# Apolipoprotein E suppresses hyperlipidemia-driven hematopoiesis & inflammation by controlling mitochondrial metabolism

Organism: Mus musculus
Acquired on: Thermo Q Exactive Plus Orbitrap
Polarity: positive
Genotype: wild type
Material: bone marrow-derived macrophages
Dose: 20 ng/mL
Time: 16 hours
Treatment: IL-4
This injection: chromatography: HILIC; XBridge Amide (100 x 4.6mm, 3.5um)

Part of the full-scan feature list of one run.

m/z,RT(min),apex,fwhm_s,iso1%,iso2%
266.9255,8.39,4.2e5,13,-,-
112.9021,8.39,4.2e5,11,-,-
750.6418,8.39,3.5e5,10,-,-
141.9126,8.39,3.4e5,16,-,-
112.9416,8.39,3.0e5,16,-,-
486.7519,8.39,3.0e5,11,-,-
392.8105,8.39,3.0e5,10,-,-
98.0002,8.39,2.8e5,16,-,-
165.9301,8.39,2.8e5,15,-,-
584.7283,8.39,2.8e5,10,-,-
754.6383,8.39,2.8e5,10,-,-
514.8317,8.39,2.7e5,8,-,-
114.8994,8.39,2.5e5,15,-,-
431.8991,8.39,2.5e5,11,-,-
234.9363,8.39,2.4e5,8,-,-
114.9070,8.39,2.4e5,13,-,-
490.7875,8.39,2.2e5,8,-,-
192.9663,8.39,2.2e5,15,-,-
94.9295,8.39,2.1e5,13,-,-
682.7036,8.39,2.0e5,7,-,-
210.0117,8.39,1.7e5,13,-,-
282.9799,8.39,1.6e5,10,-,-
612.8076,8.39,1.6e5,7,-,-
414.7893,8.39,1.3e5,11,-,-
678.7087,8.42,1.4e6,11,-,-
676.7110,8.42,1.2e6,11,-,-
774.6878,8.42,8.8e5,8,-,-
114.8887,8.42,8.7e5,15,-,-
704.7515,8.42,7.3e5,10,-,-
824.7762,8.42,7.1e5,8,-,-
778.6838,8.42,6.3e5,10,-,-
463.8840,8.42,6.2e5,10,-,-
802.7279,8.42,6.0e5,7,-,-
242.8804,8.42,5.9e5,16,-,-
112.9009,8.42,5.8e5,16,-,-
364.9022,8.42,5.6e5,11,-,-
112.9401,8.42,5.5e5,11,-,-
296.8312,8.42,5.3e5,11,-,-
79.9922,8.42,5.1e5,13,-,-
333.9221,8.42,4.9e5,13,-,-
194.9454,8.42,4.7e5,15,-,-
234.9010,8.42,4.7e5,11,-,-
874.6627,8.42,4.7e5,10,-,-
872.6642,8.42,4.7e5,8,-,-
332.9139,8.42,4.7e5,10,-,-
136.9575,8.42,4.3e5,8,-,-
112.9093,8.42,4.1e5,13,-,-
392.9055,8.42,3.7e5,11,-,-
138.9325,8.42,3.4e5,8,-,-
876.6590,8.42,3.3e5,8,-,-
489.9259,8.42,3.1e5,7,-,-
176.8752,8.42,3.0e5,13,-,-
114.9390,8.42,2.6e5,15,-,-
441.8369,8.42,2.5e5,8,-,-
153.9222,8.42,2.5e5,13,-,-
438.8344,8.42,2.4e5,8,-,-
510.7972,8.42,2.3e5,8,-,-
558.8574,8.42,2.2e5,7,-,-
608.7730,8.42,2.2e5,7,-,-
625.8541,8.42,2.2e5,8,-,-
140.9424,8.42,2.1e5,11,-,-
848.6179,8.42,2.0e5,7,-,-
394.8078,8.42,1.7e5,7,-,-
279.8939,8.42,1.6e5,12,-,-
210.8829,8.42,1.6e5,10,-,-
508.7986,8.45,1.6e6,10,-,-
140.9362,8.45,1.5e6,13,-,-
112.8916,8.45,1.5e6,16,-,-
365.9069,8.45,1.4e6,8,-,-
798.7322,8.45,1.3e6,10,20,90
355.9693,8.45,1.3e6,10,-,-
434.8663,8.45,1.1e6,10,-,-
822.7769,8.45,1.0e6,8,-,-
269.9278,8.45,9.3e5,12,-,-
487.9286,8.45,9.2e5,8,-,-
208.0135,8.45,9.0e5,13,-,-
776.6850,8.45,8.9e5,11,-,-
532.8441,8.45,8.6e5,10,-,-
585.9055,8.45,7.6e5,8,-,-
114.8963,8.45,7.4e5,16,-,-
391.9494,8.45,7.0e5,8,-,-
630.8204,8.45,6.8e5,8,-,-
680.7066,8.45,6.6e5,11,-,-
320.8762,8.45,6.4e5,11,-,-
367.9044,8.45,5.9e5,10,-,-
561.8599,8.45,5.6e5,8,-,-
683.8802,8.45,5.4e5,8,-,-
416.8549,8.45,5.2e5,11,-,-
460.8806,8.45,4.9e5,12,-,-
118.8889,8.45,4.7e5,16,-,-
752.6407,8.45,4.7e5,11,-,-
465.8817,8.45,4.6e5,8,-,-
121.0161,8.45,4.5e5,18,-,-
659.8367,8.45,3.9e5,8,-,-
728.7962,8.45,3.8e5,8,-,-
165.9665,8.45,3.8e5,13,-,-
412.8195,8.45,3.5e5,10,-,-
388.7744,8.45,3.3e5,13,-,-
245.1146,8.45,3.3e5,20,-,-
198.9593,8.45,3.2e5,16,-,-
563.8579,8.45,3.0e5,8,-,-
343.8597,8.45,3.0e5,8,-,-
661.8357,8.45,3.0e5,7,-,-
256.9822,8.45,2.6e5,11,-,-
439.8393,8.45,2.6e5,8,-,-
222.8994,8.45,2.6e5,11,-,-
335.8679,8.45,2.5e5,13,-,-
305.9903,8.45,2.0e5,8,-,-
239.8894,8.45,2.0e5,10,-,-
271.9257,8.45,1.9e5,8,-,-
295.9483,8.45,1.8e5,10,-,-
123.9198,8.45,1.6e5,10,-,-
316.0109,8.48,1.1e6,12,-,-
234.9293,8.48,1.0e6,11,-,-
331.9251,8.48,1.0e6,11,-,-
152.9349,8.48,7.5e5,12,-,-
136.9471,8.48,6.9e5,12,-,-
234.9269,8.48,6.3e5,13,-,-
453.9462,8.48,6.1e5,10,-,-
167.9539,8.48,5.7e5,15,-,-
183.0053,8.48,5.5e5,13,-,-
438.0322,8.48,5.2e5,10,-,-
136.9593,8.48,5.1e5,12,-,-
429.9017,8.48,4.0e5,11,-,-
357.9674,8.48,3.9e5,10,-,-
77.9263,8.48,3.6e5,11,-,-
112.8832,8.48,3.6e5,15,-,-
551.9227,8.48,3.3e5,16,-,-
341.8623,8.48,3.3e5,10,-,-
685.8788,8.48,3.2e5,7,-,-
303.9382,8.48,2.4e5,11,-,-
527.8786,8.48,2.0e5,8,-,-
610.8497,8.50,1.4e6,5,-,-
490.8269,8.50,1.4e6,5,-,-
586.8057,8.50,1.4e6,5,-,-
366.8080,8.50,1.1e6,5,-,-
368.8050,8.50,1.0e6,5,-,-
514.8718,8.50,1.0e6,5,-,-
79.9917,8.50,8.4e5,16,-,-
165.0545,8.50,7.8e5,18,-,-
136.0757,8.50,7.8e5,18,-,-
466.7818,8.50,7.5e5,5,-,-
159.1127,8.50,4.3e5,15,-,-
172.8514,8.53,1.5e6,5,-,-
248.9542,8.53,6.6e5,7,-,-
220.0087,8.56,1.1e6,5,-,-
302.0113,8.56,9.9e5,5,-,-
308.1079,8.56,7.7e5,7,-,-
105.0372,8.56,3.4e5,13,-,-
490.0621,8.58,1.6e6,7,-,-
630.9236,8.58,1.5e6,8,-,-
550.9187,8.58,1.4e6,7,-,-
632.9203,8.58,1.3e6,7,-,-
336.9854,8.58,1.2e6,13,-,-
381.0119,8.58,1.2e6,11,-,-
418.9888,8.58,1.2e6,16,-,-
463.0150,8.58,1.1e6,13,-,-
140.9034,8.58,1.1e6,7,-,-
712.9263,8.58,1.1e6,8,-,-
572.0650,8.58,9.9e5,8,-,-
714.9233,8.58,9.8e5,5,-,-
794.9277,8.58,9.7e5,8,-,-
545.0182,8.58,8.8e5,11,-,-
654.0666,8.58,7.3e5,8,-,-
176.0293,8.58,6.8e5,7,-,-
271.9728,8.58,6.0e5,11,-,-
163.0009,8.58,5.9e5,8,-,-
736.0692,8.58,5.7e5,7,-,-
90.9766,8.58,5.7e5,15,-,-
120.9871,8.58,5.6e5,15,-,-
230.9382,8.58,5.6e5,5,-,-
186.9649,8.58,3.9e5,7,-,-
627.0200,8.58,3.1e5,15,-,-
353.9759,8.58,2.3e5,10,-,-
500.9916,8.61,6.3e5,31,-,-
796.9265,8.61,5.8e5,8,-,-
64.0099,8.61,5.2e5,11,-,-
748.9913,8.64,1.6e6,18,52,-
790.4956,8.64,7.5e5,18,46,-
859.9724,8.64,4.2e5,10,40,-
709.0215,8.64,3.2e5,15,-,-
709.4903,8.64,2.8e5,10,-,-
340.0720,8.64,2.5e5,21,-,-
556.9943,8.64,2.2e5,15,-,-
707.9903,8.67,1.6e6,16,-,-
871.9955,8.67,1.4e6,10,48,-
176.0658,8.67,9.7e5,13,-,-
64.0350,8.67,8.2e5,16,-,-
872.4967,8.67,7.0e5,15,93,-
186.9803,8.67,6.7e5,44,-,-
229.1409,8.67,5.3e5,60,-,-
626.9878,8.67,4.9e5,10,-,-
585.9870,8.67,4.2e5,18,-,-
664.9969,8.67,3.6e5,42,-,-
695.9679,8.67,3.5e5,10,-,-
187.0261,8.67,3.5e5,16,-,-
258.0692,8.67,3.4e5,24,-,-
63.7779,8.67,2.3e5,11,-,-
63.6620,8.67,2.3e5,13,-,-
830.9946,8.69,1.4e6,15,49,-
186.9838,8.69,1.2e6,24,-,-
65.0130,8.69,1.1e6,81,-,-
106.0393,8.69,1.1e6,174,-,-
284.9932,8.69,5.2e5,15,-,-
105.0009,8.69,3.9e5,41,-,-
366.9959,8.69,3.7e5,10,-,-
832.4947,8.69,3.5e5,8,-,-
448.9983,8.69,2.1e5,11,-,-
104.9876,8.72,1.1e6,29,-,-
63.9967,8.72,8.4e5,29,-,-
186.8975,8.72,5.6e5,13,-,-
582.9945,8.72,5.5e5,18,-,-
269.1609,8.72,5.3e5,10,-,-
105.0020,8.72,4.7e5,55,-,-
105.0322,8.72,4.5e5,13,-,-
186.9781,8.72,4.0e5,29,-,-
721.5167,8.72,3.8e5,24,-,-
268.9704,8.72,3.5e5,11,-,-
544.4871,8.72,2.7e5,11,-,-
269.0517,8.75,3.1e5,16,-,-
836.0070,8.75,2.7e5,10,-,-
781.4880,8.77,4.0e5,16,-,-
271.0636,8.77,3.3e5,37,-,-
188.1915,8.77,3.1e5,24,-,-
123.0027,8.77,1.9e5,11,-,-
187.0230,8.80,5.2e5,20,-,-
699.4846,8.83,6.4e5,15,-,-
473.9532,8.83,6.0e5,18,-,-
64.0101,8.83,5.4e5,24,-,-
719.9613,8.83,4.0e5,20,-,-
105.0831,8.83,3.7e5,16,-,-
311.9444,8.83,3.7e5,15,-,-
863.4897,8.83,3.0e5,18,-,-
822.9902,8.83,2.8e5,11,-,-
64.0019,8.83,1.8e5,16,-,-
309.9477,8.86,9.6e5,11,-,-
391.9504,8.86,8.3e5,13,-,-
227.9443,8.86,6.9e5,15,-,-
822.4876,8.86,5.9e5,11,-,-
555.9564,8.86,5.0e5,18,-,-
187.0931,8.86,4.9e5,10,-,-
617.4818,8.86,4.4e5,16,-,-
393.9470,8.86,3.8e5,13,-,-
782.4892,8.86,3.2e5,10,-,-
145.9528,8.86,1.7e5,34,-,-
794.0124,8.88,1.1e6,13,-,-
398.9850,8.88,1.1e6,11,-,-
562.9911,8.88,9.5e5,11,-,-
835.0155,8.88,9.3e5,15,-,-
189.0301,8.88,8.4e5,10,-,-
671.0095,8.88,7.5e5,15,59,-
785.0052,8.88,6.8e5,11,-,-
703.0037,8.88,5.7e5,11,-,-
744.5063,8.88,5.7e5,8,-,-
726.9955,8.88,5.5e5,11,-,-
867.0088,8.88,4.9e5,10,-,-
630.0071,8.88,4.7e5,15,-,-
808.9980,8.88,4.5e5,8,-,-
637.9580,8.88,4.4e5,18,-,-
547.5045,8.88,4.3e5,13,-,-
295.0004,8.88,4.1e5,6,-,-
268.9662,8.88,3.5e5,18,-,-
826.5090,8.88,3.0e5,8,-,-
213.0078,8.88,2.8e5,11,-,-
475.9504,8.88,2.3e5,11,-,-
64.4432,8.88,1.7e5,10,-,-
875.5142,8.91,1.6e6,16,56,-
666.0312,8.91,1.3e6,8,-,-
480.9882,8.91,1.1e6,10,-,-
588.5056,8.91,1.1e6,13,-,-
748.0320,8.91,1.0e6,8,-,-
316.9819,8.91,9.8e5,13,-,-
753.0112,8.91,8.9e5,16,46,-
644.9935,8.91,8.5e5,11,-,-
160.0344,8.91,8.0e5,21,-,-
167.0484,8.91,5.4e5,8,-,-
149.9997,8.91,4.9e5,6,-,-
128.0178,8.91,3.3e5,15,-,-
649.0202,8.91,3.1e5,7,-,-
621.0013,8.91,2.5e5,11,-,-
104.9864,8.94,6.8e5,23,-,-
830.0361,8.94,6.4e5,10,-,-
713.5215,8.94,5.1e5,8,-,-
143.0485,8.94,4.1e5,11,-,-
658.4832,8.94,3.9e5,16,-,-
740.4855,8.94,3.9e5,15,-,-
350.9661,8.94,3.2e5,15,-,-
242.0373,8.94,3.1e5,11,-,-
105.4957,8.94,1.4e5,18,-,-
269.1643,8.96,6.5e5,8,-,-
116.0706,8.96,5.5e5,26,-,-
324.0399,8.96,3.3e5,26,-,-
188.0030,8.96,3.1e5,13,-,-
351.2494,8.96,2.7e5,13,-,-
86.0964,8.96,1.8e5,16,-,-
105.0322,8.99,6.0e5,15,-,-
205.0683,9.02,1.2e6,13,-,-
354.0087,9.02,4.3e5,46,-,-
514.9673,9.05,7.4e5,37,-,-
146.0128,9.05,6.3e5,34,-,-
64.0217,9.05,5.7e5,21,-,-
186.9677,9.05,5.1e5,46,-,-
885.5222,9.05,4.3e5,42,-,-
764.0225,9.05,4.3e5,29,-,-
84.6674,9.05,2.1e5,39,-,-
433.3388,9.05,1.9e5,10,-,-
721.0173,9.07,1.4e6,67,-,-
75.4438,9.07,1.0e6,62,-,-
432.9798,9.07,9.5e5,13,-,-
93.6681,9.07,8.1e5,50,-,-
84.5550,9.07,7.3e5,54,-,-
93.6662,9.07,4.7e5,54,-,-
80.0006,9.07,2.7e5,44,-,-
164.0293,9.07,2.1e5,24,-,-
557.0127,9.07,2.1e5,20,-,-
84.6670,9.07,1.7e5,24,-,-
93.7791,9.07,1.5e5,6,-,-
104.9518,9.10,6.1e5,42,-,-
436.0123,9.10,5.3e5,73,-,-
409.1618,9.10,4.6e5,161,-,-
266.9564,9.10,3.1e5,28,-,-
79.9996,9.10,1.8e5,52,-,-
225.0345,9.13,1.2e6,16,-,-
285.0557,9.13,1.2e6,15,-,-
186.9651,9.13,6.0e5,72,-,-
268.9485,9.13,5.4e5,41,-,-
104.9805,9.13,5.2e5,18,-,-
203.0528,9.15,6.4e5,15,-,-
166.0169,9.15,2.2e5,29,-,-
149.2512,9.15,1.9e5,73,-,-
121.9744,9.18,1.2e6,21,-,-
128.0681,9.18,7.6e5,15,-,-
64.0357,9.18,6.4e5,26,-,-
268.8362,9.18,5.9e5,24,-,-
64.0107,9.18,5.0e5,10,-,-
269.0532,9.18,3.7e5,16,-,-
89.1109,9.18,2.4e5,49,-,-
106.0863,9.18,2.0e5,11,-,-
106.9965,9.21,1.3e6,178,-,-
269.0179,9.21,1.2e6,63,-,-
351.0193,9.21,1.1e6,117,-,-
187.0452,9.21,9.3e5,171,-,-
433.0290,9.21,9.0e5,99,-,-
187.0242,9.21,7.1e5,18,-,-
269.0486,9.21,7.0e5,44,-,-
351.0301,9.21,5.1e5,75,-,-
146.0247,9.21,4.5e5,18,-,-
351.0752,9.21,2.8e5,26,-,-
75.5563,9.21,2.5e5,47,-,-
750.4901,9.21,2.0e5,10,-,-
104.9977,9.24,8.3e5,15,-,-
872.9948,9.24,5.3e5,23,-,-
433.0436,9.24,3.9e5,28,-,-
89.1121,9.24,2.5e5,39,-,-
885.0225,9.26,1.3e6,44,-,-
639.0149,9.26,9.2e5,47,-,-
708.4897,9.26,7.5e5,34,-,-
268.9663,9.29,3.6e5,10,-,-
526.9881,9.29,3.4e5,13,-,-
64.0296,9.29,2.0e5,20,-,-
64.0018,9.29,2.0e5,31,-,-
268.9748,9.32,8.5e5,163,-,-
269.1632,9.32,7.0e5,52,-,-
187.0118,9.32,4.9e5,50,-,-
266.9518,9.32,2.6e5,26,-,-
190.0025,9.32,2.6e5,28,-,-
515.0387,9.34,7.7e5,98,-,-
164.0293,9.34,2.0e5,10,-,-
75.5557,9.34,2.0e5,44,-,-
145.9533,9.34,1.5e5,13,-,-
146.0148,9.37,1.3e6,11,-,-
556.5099,9.37,7.5e5,29,-,-
762.5177,9.37,5.3e5,47,-,-
474.0057,9.37,5.2e5,20,-,-
271.0683,9.37,3.5e5,34,-,-
185.8087,9.37,3.3e5,44,-,-
63.7779,9.37,2.3e5,60,-,-
64.2554,9.37,2.0e5,33,-,-
597.5117,9.43,1.6e6,49,-,-
803.5192,9.43,6.0e5,65,-,-
721.5185,9.43,5.1e5,49,-,-
469.3285,9.43,4.9e5,72,-,-
187.0261,9.43,4.2e5,18,-,-
268.9526,9.43,3.5e5,15,-,-
84.5565,9.45,1.3e6,52,-,-
269.0221,9.45,8.6e5,16,-,-
831.4935,9.45,6.6e5,49,-,-
268.9451,9.45,6.2e5,13,-,-
104.9794,9.45,5.5e5,29,-,-
620.9706,9.45,3.2e5,18,-,-
350.7517,9.45,2.7e5,36,-,-
78.0314,9.48,6.7e5,138,-,-
119.0580,9.48,4.0e5,28,-,-
709.4907,9.48,2.9e5,23,-,-
187.0906,9.51,7.7e5,67,-,-
679.0709,9.51,4.0e5,31,-,-
146.9803,9.51,3.0e5,15,-,-
64.0280,9.51,2.0e5,39,-,-
188.1928,9.53,4.5e5,33,-,-
105.0825,9.53,4.0e5,60,-,-
